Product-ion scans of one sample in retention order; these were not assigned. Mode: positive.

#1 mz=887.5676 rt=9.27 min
137.098	7
184.074	100
185.074	5
186.079	8
283.016	11
291.271	5
310.178	7
340.268	5
341.298	6
390.309	6
617.549	5
627.535	30
628.528	7
629.560	7
702.533	5
761.586	9
797.501	6
825.534	6
883.734	5
884.756	8
884.854	5
885.755	25

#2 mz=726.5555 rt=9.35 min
146.983	11
184.075	71
185.076	14
186.080	8
307.306	10
337.273	47
338.275	9
339.289	77
340.293	9
363.289	14
364.266	8
390.270	12
392.294	18
542.493	87
543.493	37
587.543	11
589.555	21
666.482	100
667.485	38
668.491	8
722.607	7
726.557	21

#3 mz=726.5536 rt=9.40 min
109.105	8
135.118	8
146.983	18
149.135	8
175.150	7
184.076	74
185.079	12
279.266	7
306.281	6
337.273	59
339.288	90
340.290	10
363.289	10
392.290	17
542.490	68
543.490	44
585.516	7
587.549	10
589.555	11
666.481	100
667.487	36
726.557	17

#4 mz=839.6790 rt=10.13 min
97.068	3
152.075	3
184.074	100
185.077	17
186.079	5
201.111	3
303.292	3
339.290	3
362.287	2
653.558	4
654.542	3
655.564	4
695.627	5
776.600	4
777.530	4
778.535	2
780.862	2
781.515	4
826.661	2
835.605	3
836.618	7
837.616	11

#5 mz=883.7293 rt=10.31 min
184.074	100
185.079	14
186.071	5
305.981	6
536.261	5
538.510	3
540.523	3
557.518	3
626.527	3
783.600	3
879.699	9
880.735	5
881.716	11

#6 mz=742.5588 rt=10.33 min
184.074	100
185.078	4
265.254	2
601.519	9
602.521	4
603.529	12
604.537	5
605.545	12

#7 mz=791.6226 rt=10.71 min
184.074	100
185.078	11
186.078	3
787.601	2
788.611	10
789.616	6

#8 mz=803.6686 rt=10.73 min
146.983	19
184.075	100
185.077	7
361.271	5
601.529	5
623.501	14
624.503	2
625.514	6
747.491	10
748.508	2
749.511	7
800.646	3
801.663	4

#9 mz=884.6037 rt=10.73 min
125.003	5
184.073	100
305.976	8
420.240	5
849.780	5
880.694	5
882.716	5
884.610	80

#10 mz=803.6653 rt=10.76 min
125.002	2
146.983	13
164.992	3
184.075	100
185.077	11
186.077	4
361.265	2
387.283	2
465.238	2
601.509	3
621.472	2
623.502	12
624.502	5
625.520	4
746.460	3
747.491	14
748.495	4
749.517	5
799.634	2
803.671	5

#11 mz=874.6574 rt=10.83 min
141.090	6
184.074	100
185.080	6
449.439	5
673.642	5
692.597	6
693.612	7
758.578	5
789.027	5
808.575	5
814.567	9
815.599	7
818.601	7
819.522	6
874.667	8

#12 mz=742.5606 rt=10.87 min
164.012	2
184.074	100
185.077	4
308.296	3
337.271	2
601.514	8
603.532	18
604.534	4
605.547	15

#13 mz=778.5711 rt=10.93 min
146.984	100
149.133	6
164.994	8
184.075	75
185.078	13
186.076	10
307.297	9
337.276	8
388.288	9
389.306	30
390.309	7
575.505	22
576.497	5
577.517	29
597.484	61
598.499	17
599.501	42
600.506	8
721.477	56
722.475	24
723.496	48
724.493	9

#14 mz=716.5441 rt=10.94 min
149.134	3
184.075	100
197.078	3
239.245	3
264.268	4
265.250	4
308.292	4
313.271	3
325.291	3
326.280	3
337.273	5
339.285	4
378.276	2
478.313	2
518.483	6
573.515	4
575.512	6
575.545	5
576.512	5
577.518	33
578.516	15
579.536	4

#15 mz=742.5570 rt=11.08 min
121.102	2
125.005	2
164.009	2
184.074	100
185.076	3
279.268	2
601.517	10
602.523	3
603.535	18
604.537	7
605.549	15
606.549	2
683.493	3
703.463	5
742.561	3

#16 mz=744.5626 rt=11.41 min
120.968	4
124.995	3
137.131	2
164.011	14
165.015	2
184.075	100
185.078	5
265.251	5
279.270	5
306.271	3
339.286	2
463.220	5
601.508	6
602.516	3
603.535	16
604.537	6
605.492	7
605.548	42
606.555	10
683.487	3
703.464	19
704.466	3

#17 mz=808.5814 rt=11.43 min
146.984	76
164.994	5
184.075	100
467.248	5
601.520	9
603.525	13
604.541	5
605.548	11
623.498	21
624.507	10
625.517	22
626.523	15
627.532	18
628.530	6
747.492	21
748.495	7
749.501	29
750.509	15
751.521	22
752.527	8
806.572	25
808.579	43

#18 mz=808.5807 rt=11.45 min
146.984	45
164.995	5
184.074	100
185.077	7
467.251	5
603.535	9
604.536	5
605.554	9
623.496	16
624.502	10
625.512	23
626.515	16
627.534	22
628.534	4
747.495	12
748.497	8
749.508	23
750.507	11
751.520	18
752.521	5
806.567	20
808.580	56

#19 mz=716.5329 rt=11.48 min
146.983	4
161.131	4
165.083	5
184.075	100
185.073	7
239.236	4
265.252	3
295.298	3
308.307	4
337.274	5
338.276	4
339.292	4
355.277	3
379.269	3
436.290	4
575.499	5
576.504	3
577.512	16
577.698	5
578.514	14
579.541	7
714.541	4

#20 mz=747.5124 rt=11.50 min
120.969	9
164.009	11
184.074	100
185.077	9
203.181	4
308.294	5
361.274	31
387.283	7
463.219	3
583.500	5
603.532	11
604.536	3
605.491	8
605.547	34
606.489	3
606.549	13
607.555	4
609.519	5
703.472	14
704.468	9
709.373	5
747.514	4

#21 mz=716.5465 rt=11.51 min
97.106	7
121.101	4
135.123	4
164.015	9
165.094	7
179.143	5
184.073	100
192.138	7
239.239	7
264.268	7
278.291	4
281.087	5
337.273	7
504.566	4
510.268	5
575.504	9
576.507	10
577.517	43
578.518	5
641.851	4
700.236	4

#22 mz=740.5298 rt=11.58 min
135.139	8
143.093	6
146.984	8
149.136	7
164.007	9
184.075	100
186.086	8
261.137	8
361.287	9
379.264	7
537.526	8
556.502	6
575.496	6
577.511	10
597.479	6
599.500	19
600.509	8
601.519	21
602.507	8
603.527	29
681.485	9
697.491	8

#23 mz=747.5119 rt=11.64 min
95.089	4
119.088	6
120.969	6
164.010	14
184.075	100
185.077	7
203.180	9
279.267	4
361.273	39
387.288	9
390.281	10
463.222	6
603.532	13
604.534	9
605.490	6
605.549	41
606.550	13
607.556	4
609.521	7
703.466	14
704.469	7
747.508	10

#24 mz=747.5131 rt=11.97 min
135.118	6
146.001	6
164.009	27
184.075	100
279.268	7
361.273	39
362.278	10
387.290	8
390.274	14
463.222	8
583.505	5
603.532	18
605.498	8
605.549	39
606.491	9
606.548	11
607.552	5
609.536	6
703.464	41
704.472	14
705.462	5
747.515	20

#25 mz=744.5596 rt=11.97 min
120.972	5
125.002	4
146.986	4
164.010	18
165.159	4
176.988	4
184.075	100
184.105	4
279.271	4
308.294	4
337.275	5
463.225	7
583.510	6
601.513	8
602.519	6
603.531	21
604.534	17
605.498	14
605.548	50
606.552	23
703.465	40
704.471	14

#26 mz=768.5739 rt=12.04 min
121.101	2
146.985	4
164.010	19
184.075	100
185.078	6
186.086	4
463.213	4
526.331	3
563.527	4
606.544	3
627.524	4
628.525	3
629.536	4
631.503	4
707.494	3
709.511	7
725.515	5
729.483	12
765.541	3
766.538	4
766.573	4
768.569	13

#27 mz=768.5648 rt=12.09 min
110.107	2
125.001	3
146.983	4
149.134	3
164.009	17
184.073	100
563.531	3
603.529	4
605.546	6
609.507	3
625.512	3
627.542	7
628.530	4
629.558	3
631.563	2
708.500	3
711.507	2
725.499	3
726.503	2
729.472	10
730.483	3
766.548	4

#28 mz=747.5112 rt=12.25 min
120.968	13
147.119	4
164.010	21
184.074	100
203.179	6
269.225	5
279.271	6
361.275	31
362.276	5
387.292	4
390.273	14
463.219	9
464.321	4
603.535	11
604.535	8
605.484	9
605.550	30
606.551	19
609.524	5
703.470	24
704.468	13
747.508	6

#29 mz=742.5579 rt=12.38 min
95.091	10
121.103	14
135.120	6
164.009	25
184.075	100
185.079	9
267.268	11
279.268	9
308.289	12
463.221	8
577.511	10
600.510	7
602.529	9
603.537	53
604.534	20
605.495	16
605.548	45
682.497	8
683.507	8
703.469	26
740.534	8
742.563	16

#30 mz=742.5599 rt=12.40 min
120.968	12
146.984	13
157.103	5
164.011	26
164.036	6
164.055	6
165.001	5
175.149	5
184.075	100
265.252	8
293.280	6
339.293	6
556.514	5
558.483	7
601.515	8
603.532	52
604.528	19
605.483	6
605.545	24
683.496	12
697.477	12
703.463	41

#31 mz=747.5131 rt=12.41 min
147.117	7
164.010	12
165.012	5
184.076	100
185.078	6
203.182	6
361.275	48
362.278	9
387.286	8
390.275	11
463.221	11
583.508	6
603.533	18
604.537	9
605.493	10
605.549	47
606.506	7
606.552	23
609.522	12
703.464	34
704.473	14
747.519	12

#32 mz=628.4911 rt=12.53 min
113.062	6
121.106	8
139.114	10
178.162	9
244.196	5
266.281	6
278.205	5
279.112	7
317.197	11
323.143	6
330.203	7
426.211	9
439.228	6
544.512	8
560.445	7
560.498	100
560.558	9
561.512	61
571.408	6
573.338	6
575.351	6
626.306	8

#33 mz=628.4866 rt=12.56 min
115.095	7
159.076	7
197.079	6
203.182	7
211.099	8
221.079	6
251.134	6
255.118	7
261.148	10
297.098	8
315.159	9
315.278	6
341.298	6
354.241	5
495.346	5
499.281	6
511.337	6
560.501	100
561.500	55
562.498	13
562.657	6

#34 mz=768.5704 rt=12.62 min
120.966	9
138.978	4
146.985	6
164.011	17
184.075	100
185.078	11
563.542	5
585.523	4
625.521	5
626.522	3
627.519	5
629.550	6
630.542	5
631.498	5
709.522	7
710.521	6
723.497	4
725.506	7
726.510	3
729.479	13
766.537	8
768.573	16

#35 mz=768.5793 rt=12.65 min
120.967	5
146.984	4
164.011	28
184.075	100
185.081	6
463.221	4
584.505	3
603.538	5
605.556	4
625.519	5
627.531	11
628.524	4
629.540	4
631.566	4
707.512	4
709.518	3
710.516	4
723.503	3
725.509	4
726.519	3
729.483	8
766.559	8

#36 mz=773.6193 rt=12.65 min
133.105	3
164.010	18
184.075	100
185.075	9
361.273	4
362.273	3
416.290	2
463.220	4
629.550	6
630.547	2
631.508	8
631.562	2
632.509	5
632.574	3
633.514	4
729.479	26
730.471	5
731.493	8
733.509	3
770.509	2
770.595	2
773.620	4

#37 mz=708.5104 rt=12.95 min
137.065	9
153.096	7
184.075	62
185.076	8
237.117	9
255.180	6
495.267	75
496.272	28
551.328	99
552.338	33
554.330	9
554.392	8
607.389	96
608.392	32
609.404	17
610.428	8
639.477	7
663.451	100
664.454	62
665.461	17
706.485	9
706.574	8

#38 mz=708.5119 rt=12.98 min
96.088	2
184.074	23
185.077	3
439.204	6
495.266	57
496.271	17
551.325	96
552.334	32
553.330	4
607.390	100
608.393	39
609.400	10
610.400	2
663.451	66
664.455	26
665.457	11
706.574	3
708.509	4

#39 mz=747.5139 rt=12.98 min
120.969	10
123.120	4
129.069	5
164.009	17
184.075	100
265.252	7
279.267	4
361.272	21
362.276	5
387.293	7
390.277	8
463.223	5
603.527	11
604.543	9
605.488	8
605.546	43
606.497	5
606.546	12
609.522	7
703.469	24
704.466	8
747.511	5

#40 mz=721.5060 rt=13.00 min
93.074	7
107.088	8
121.106	10
123.125	6
129.061	7
184.074	100
185.078	13
203.179	8
266.288	7
270.223	5
279.269	18
361.272	52
362.280	14
364.267	9
441.236	7
495.267	6
551.325	19
577.521	14
578.527	6
607.388	8
608.402	7
685.433	16

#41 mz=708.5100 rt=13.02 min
184.074	12
439.202	7
495.263	61
496.271	15
497.271	3
551.328	100
551.649	3
552.330	34
553.329	11
554.339	2
607.389	100
608.393	39
609.401	8
610.417	2
663.452	77
664.457	42
665.457	10
708.511	4

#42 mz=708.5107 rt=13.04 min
184.073	10
439.205	5
440.202	3
495.265	49
496.266	11
497.264	2
551.327	70
552.330	31
553.341	6
607.389	100
608.393	29
609.399	6
663.454	76
664.456	29
665.463	11

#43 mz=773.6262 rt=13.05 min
109.081	2
120.970	2
164.010	9
184.075	100
185.078	6
203.180	3
307.297	2
361.269	5
387.289	3
463.218	3
629.549	3
631.513	5
631.571	2
633.508	3
729.486	13
730.488	8
731.494	7
732.489	3
769.587	4
770.609	3
771.605	3
773.624	3

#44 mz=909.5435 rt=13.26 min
184.076	100
184.110	13
185.078	25
244.187	9
283.018	92
284.033	8
628.531	14
629.556	63
630.549	39
631.570	21
649.506	29
650.516	9
659.539	8
768.587	15
783.573	11
784.561	10
785.543	8
905.724	14
906.720	23
907.558	9
907.736	15
909.546	90

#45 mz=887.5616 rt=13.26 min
119.060	8
184.073	100
203.182	8
283.019	72
341.196	8
490.356	7
603.268	7
603.529	9
605.541	17
606.539	11
625.514	9
627.534	61
628.528	37
629.553	25
630.548	15
630.594	8
786.611	8
817.576	11
884.743	22
885.563	14
885.728	8
887.553	24

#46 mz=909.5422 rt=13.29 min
184.074	86
267.264	14
283.017	100
285.008	8
286.988	8
341.298	8
464.257	8
589.378	8
627.524	25
628.526	20
629.550	45
630.554	20
631.566	20
632.558	16
860.486	12
905.716	8
906.444	12
906.518	8
906.730	13
907.522	12
907.732	11
909.546	40

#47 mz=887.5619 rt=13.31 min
104.113	10
119.086	16
184.074	71
185.084	13
265.253	11
283.019	71
285.992	9
289.251	12
337.104	10
341.304	58
361.271	12
603.535	14
605.545	22
606.547	34
607.552	18
611.538	12
627.534	100
628.537	29
629.542	52
630.577	18
885.547	16
887.558	21

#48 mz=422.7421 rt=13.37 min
109.106	12
163.016	19
184.071	21
226.939	16
256.000	11
269.977	10
270.967	17
275.086	13
333.154	15
335.164	100
337.186	28
338.188	12
339.221	38
351.159	23
353.177	24
355.195	43
356.194	22
357.211	23
359.167	23
360.170	11
375.210	11
389.097	15

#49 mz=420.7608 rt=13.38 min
86.099	24
104.111	23
143.001	19
151.019	22
181.028	20
184.079	24
213.957	26
231.966	18
256.009	22
329.178	21
333.151	42
335.168	100
336.172	30
337.189	22
339.221	30
352.160	24
353.183	53
355.191	88
356.189	21
357.217	20
358.233	20
375.220	21

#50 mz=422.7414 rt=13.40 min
104.134	16
109.103	15
163.021	22
181.030	16
184.071	44
211.942	24
213.956	43
228.955	16
231.976	17
244.951	16
283.960	31
312.035	15
334.157	15
335.165	70
336.173	41
337.195	36
339.216	33
353.173	16
355.193	100
357.239	20
359.168	40
375.213	17

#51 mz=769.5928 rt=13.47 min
136.074	7
175.090	5
184.074	100
185.079	8
199.148	4
213.160	6
373.196	4
471.205	4
595.931	5
605.554	7
627.549	6
629.552	5
661.961	4
696.927	5
700.552	6
700.587	4
700.637	4
713.095	5
720.926	5
763.461	4
765.164	5
769.599	16

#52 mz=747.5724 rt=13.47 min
184.075	16
203.176	4
339.288	5
340.293	4
361.273	28
378.699	4
387.290	9
390.274	9
452.259	4
565.294	5
580.675	5
603.538	11
604.530	26
605.547	100
606.553	38
607.557	13
719.552	7
720.363	5
737.549	4
738.919	5
739.352	4
744.540	5

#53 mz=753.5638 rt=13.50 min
160.091	11
184.076	17
225.108	10
361.271	100
362.276	39
389.297	11
390.306	11
392.300	18
484.271	13
517.306	10
610.537	9
611.540	21
612.546	10
613.551	17
621.048	10
657.349	10
662.751	10
672.290	10
689.993	14
701.898	11
725.901	10
746.763	10

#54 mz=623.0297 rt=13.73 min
144.005	16
217.055	14
233.005	14
246.954	18
249.908	14
342.797	16
365.915	15
366.966	16
367.402	21
393.959	14
412.417	15
413.984	18
416.322	16
455.986	22
470.336	22
477.979	15
509.857	17
520.883	20
540.004	60
551.212	18
558.006	20
623.035	100

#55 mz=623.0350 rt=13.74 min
93.018	37
169.092	30
213.926	24
290.928	26
318.896	26
322.154	25
328.855	27
330.867	34
331.949	37
393.973	25
395.467	50
410.467	28
412.000	30
426.833	26
464.881	27
466.803	25
477.987	90
533.373	28
538.459	25
540.015	96
541.996	28
623.032	100

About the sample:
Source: Homo sapiens
Acquired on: maXis
Extract: ethyl acetate and methanol
Material: sputum
Clinical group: cystic fibrosis
Method: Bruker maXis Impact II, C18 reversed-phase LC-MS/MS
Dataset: Longitudinal CF Sputum Samples
Repository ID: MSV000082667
